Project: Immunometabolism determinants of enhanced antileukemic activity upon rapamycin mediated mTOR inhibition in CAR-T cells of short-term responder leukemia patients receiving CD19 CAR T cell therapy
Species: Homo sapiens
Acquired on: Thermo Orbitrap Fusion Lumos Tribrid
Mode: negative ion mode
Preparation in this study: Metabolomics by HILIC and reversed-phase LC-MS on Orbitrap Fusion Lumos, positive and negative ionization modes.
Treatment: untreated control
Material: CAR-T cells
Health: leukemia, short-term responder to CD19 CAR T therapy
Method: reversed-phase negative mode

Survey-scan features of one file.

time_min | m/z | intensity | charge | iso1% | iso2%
15.67 | 273.134 | 3.7e5 | - | - | -
15.67 | 165.019 | 3.0e5 | - | - | -
15.67 | 164.997 | 2.8e5 | - | - | -
15.67 | 171.066 | 2.6e5 | - | - | -
15.67 | 775.039 | 2.6e5 | - | - | -
15.67 | 571.041 | 2.5e5 | - | - | -
15.67 | 421.030 | 2.3e5 | - | - | -
15.67 | 319.039 | 2.3e5 | - | - | -
15.67 | 503.034 | 2.1e5 | - | - | -
15.67 | 349.029 | 2.1e5 | - | - | -
15.67 | 309.016 | 2.0e5 | - | - | -
15.68 | 245.103 | 3.5e5 | - | - | -
15.68 | 143.071 | 3.4e5 | - | - | -
15.68 | 579.008 | 2.9e5 | - | - | -
15.68 | 593.025 | 2.5e5 | - | - | -
15.68 | 587.036 | 2.3e5 | - | - | -
15.69 | 159.066 | 6.8e5 | - | - | -
15.69 | 455.375 | 4.7e5 | - | - | -
15.69 | 157.051 | 4.6e5 | - | - | -
15.69 | 173.082 | 2.4e5 | - | - | -
15.71 | 131.035 | 4.1e5 | - | - | -
15.71 | 545.043 | 2.4e5 | - | - | -
15.71 | 117.919 | 2.2e5 | - | - | -
15.72 | 593.006 | 2.2e5 | - | - | -
15.74 | 533.042 | 5.5e5 | - | - | -
15.74 | 369.193 | 2.3e5 | - | - | -
15.74 | 571.002 | 2.3e5 | - | - | -
15.74 | 315.027 | 1.9e5 | - | - | -
15.75 | 299.259 | 2.9e5 | - | - | -
15.75 | 437.364 | 2.7e5 | - | - | -
15.76 | 223.028 | 6.9e5 | - | - | -
15.76 | 313.079 | 2.8e5 | - | - | -
15.76 | 165.041 | 2.3e5 | - | - | -
15.77 | 239.060 | 6.5e5 | - | - | -
15.77 | 297.017 | 1.9e5 | - | - | -
15.79 | 233.004 | 3.0e5 | - | - | -
15.79 | 579.008 | 2.2e5 | - | - | -
15.79 | 275.012 | 1.8e5 | - | - | -
15.79 | 425.364 | 4.5e5 | - | - | -
15.79 | 224.998 | 2.4e5 | - | - | -
15.82 | 300.939 | 6.7e5 | - | - | -
15.82 | 609.039 | 2.5e5 | - | - | -
15.82 | 591.009 | 1.9e5 | - | - | -
15.82 | 649.032 | 2.1e5 | - | - | -
15.83 | 575.053 | 2.2e5 | - | - | -
15.84 | 188.998 | 4.6e5 | - | - | -
15.84 | 701.023 | 3.3e5 | - | - | -
15.84 | 725.042 | 2.9e5 | - | - | -
15.84 | 309.016 | 2.5e5 | - | - | -
15.84 | 243.160 | 2.1e5 | - | - | -
15.84 | 319.039 | 2.1e5 | - | - | -
15.88 | 575.035 | 2.0e5 | - | - | -
15.90 | 441.037 | 2.5e5 | - | - | -
15.90 | 295.019 | 2.0e5 | - | - | -
15.91 | 341.023 | 2.3e5 | - | - | -
15.92 | 579.536 | 2.8e5 | - | - | -
15.93 | 305.023 | 5.7e5 | - | - | -
15.93 | 257.004 | 3.8e5 | - | - | -
15.93 | 197.003 | 3.2e5 | - | - | -
15.93 | 581.045 | 2.7e5 | - | - | -
15.93 | 224.998 | 2.5e5 | - | - | -
15.93 | 587.014 | 5.4e5 | - | - | -
15.93 | 515.051 | 4.6e5 | - | - | -
15.93 | 593.006 | 2.7e5 | - | - | -
15.93 | 697.012 | 2.6e5 | - | - | -
15.93 | 421.030 | 2.5e5 | - | - | -
15.93 | 443.034 | 2.4e5 | - | - | -
15.93 | 494.990 | 2.3e5 | - | - | -
15.93 | 315.027 | 2.2e5 | - | - | -
15.93 | 275.012 | 2.2e5 | - | - | -
15.93 | 297.017 | 2.2e5 | - | - | -
15.95 | 683.032 | 3.3e5 | - | - | -
15.96 | 451.380 | 3.6e5 | - | - | -
15.96 | 571.041 | 3.2e5 | - | - | -
15.96 | 239.060 | 2.2e5 | - | - | -
15.97 | 589.012 | 2.8e5 | - | - | -
15.98 | 113.926 | 4.6e5 | - | - | -
15.98 | 102.932 | 3.2e5 | - | - | -
15.98 | 697.047 | 3.0e5 | - | - | -
15.98 | 537.038 | 2.6e5 | - | - | -
15.98 | 165.019 | 2.5e5 | - | - | -
15.99 | 675.046 | 3.5e5 | - | - | -
15.99 | 593.025 | 3.0e5 | - | - | -
15.99 | 757.047 | 2.5e5 | - | - | -
15.99 | 423.027 | 2.5e5 | - | - | -
15.99 | 319.039 | 2.3e5 | - | - | -
16.00 | 571.022 | 3.3e5 | - | - | -
16.00 | 635.016 | 2.8e5 | - | - | -
16.00 | 136.892 | 2.6e5 | - | - | -
16.00 | 665.006 | 2.3e5 | - | - | -
16.01 | 133.924 | 5.6e5 | - | - | -
16.01 | 223.020 | 4.2e5 | - | - | -
16.01 | 355.158 | 4.0e5 | - | - | -
16.01 | 128.929 | 2.8e5 | - | - | -
16.01 | 775.039 | 2.6e5 | - | - | -
16.02 | 587.036 | 2.4e5 | - | - | -
16.02 | 541.051 | 2.4e5 | - | - | -
16.02 | 515.034 | 2.3e5 | - | - | -
16.03 | 559.041 | 4.3e5 | - | - | -
16.03 | 545.043 | 2.6e5 | - | - | -
